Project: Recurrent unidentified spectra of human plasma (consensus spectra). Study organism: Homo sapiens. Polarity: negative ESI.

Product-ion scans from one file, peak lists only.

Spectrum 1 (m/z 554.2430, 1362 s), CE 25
Mass,relative abundance
96.961,999
554.242,901
277.217,78
502.294,40

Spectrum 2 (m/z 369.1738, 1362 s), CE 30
Mass,relative abundance
369.173,999
96.960,113

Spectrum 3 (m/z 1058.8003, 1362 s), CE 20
Mass,relative abundance
301.238,999
302.242,74
279.233,43

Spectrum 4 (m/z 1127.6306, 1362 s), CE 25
Mass,relative abundance
526.294,999
301.218,761
527.297,172
224.070,77
302.221,76
257.228,75

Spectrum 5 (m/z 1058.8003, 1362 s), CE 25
Mass,relative abundance
301.238,999
279.233,102
302.241,68

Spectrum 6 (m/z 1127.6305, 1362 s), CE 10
Mass,relative abundance
586.314,999
526.293,189
587.317,166

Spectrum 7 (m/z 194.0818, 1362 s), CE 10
Mass,relative abundance
194.082,999

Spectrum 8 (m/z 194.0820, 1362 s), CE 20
Mass,relative abundance
194.082,999
179.059,7

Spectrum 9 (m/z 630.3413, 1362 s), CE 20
Mass,relative abundance
89.024,999
112.985,226
526.293,136
301.217,52

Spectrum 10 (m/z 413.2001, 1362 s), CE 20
Mass,relative abundance
413.200,999
96.960,8

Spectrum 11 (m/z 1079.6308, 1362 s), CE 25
Mass,relative abundance
253.218,999
526.294,908
478.294,900
301.218,606
502.294,444
277.218,241
527.297,164
479.297,108
254.221,92
302.221,74
224.070,73
257.228,67
242.081,55
295.192,52

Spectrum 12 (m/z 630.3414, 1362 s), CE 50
Mass,relative abundance
89.024,999
78.959,93
96.960,51

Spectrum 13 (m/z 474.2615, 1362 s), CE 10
Mass,relative abundance
474.261,999
277.216,53
178.233,46

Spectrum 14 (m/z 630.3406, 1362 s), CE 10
Mass,relative abundance
112.985,999
630.341,886
89.024,540
526.293,203

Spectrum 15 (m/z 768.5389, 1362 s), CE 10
Mass,relative abundance
301.239,999
768.545,572
452.278,240
279.234,112
302.242,104
280.237,72

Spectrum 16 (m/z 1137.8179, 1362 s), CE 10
Mass,relative abundance
380.257,999
381.260,103

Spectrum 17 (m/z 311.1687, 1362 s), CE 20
Mass,relative abundance
311.169,999
293.212,16

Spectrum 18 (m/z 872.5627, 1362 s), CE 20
Mass,relative abundance
112.987,999
89.025,90

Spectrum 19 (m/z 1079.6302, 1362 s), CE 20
Mass,relative abundance
478.293,999
526.293,931
502.293,289
253.217,191
527.297,145
479.297,141
538.314,107
301.217,97
503.297,49
586.313,41

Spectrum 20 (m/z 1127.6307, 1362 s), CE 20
Mass,relative abundance
526.293,999
527.296,159
301.216,130
586.314,61

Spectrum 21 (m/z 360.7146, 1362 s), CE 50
Mass,relative abundance
126.905,999
360.714,240

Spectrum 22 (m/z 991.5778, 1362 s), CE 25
Mass,relative abundance
301.217,999
498.262,710
277.217,270
474.262,213
253.217,156
196.038,143
257.227,123
302.220,114
499.265,110
214.048,53
450.263,48

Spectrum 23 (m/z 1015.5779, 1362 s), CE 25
Mass,relative abundance
301.217,999
277.217,819
498.262,758
474.262,633
196.038,199
257.227,133
302.220,105
499.264,102
475.264,86
278.221,62
214.048,59
473.312,42

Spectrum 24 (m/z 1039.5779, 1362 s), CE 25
Mass,relative abundance
301.217,999
498.262,645
257.227,135
196.038,128
302.220,112
499.263,95
214.048,41

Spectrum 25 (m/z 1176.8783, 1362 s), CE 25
Mass,relative abundance
391.285,999
279.233,906
283.264,291
392.288,145
280.237,99
770.568,98
290.088,71
281.248,45

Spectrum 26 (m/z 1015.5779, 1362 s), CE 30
Mass,relative abundance
277.217,999
301.217,787
196.038,234
474.261,155
257.227,150
498.261,135
278.221,90
302.220,75
214.049,74

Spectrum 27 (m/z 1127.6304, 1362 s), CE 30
Mass,relative abundance
301.217,999
526.293,356
257.227,161
224.069,151
302.220,115
527.297,61
242.080,49

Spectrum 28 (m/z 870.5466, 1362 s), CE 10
Mass,relative abundance
112.985,999

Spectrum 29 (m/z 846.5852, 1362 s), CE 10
Mass,relative abundance
89.024,999
846.584,953
742.537,81

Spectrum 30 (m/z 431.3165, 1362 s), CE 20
Mass,relative abundance
431.316,999
152.996,11
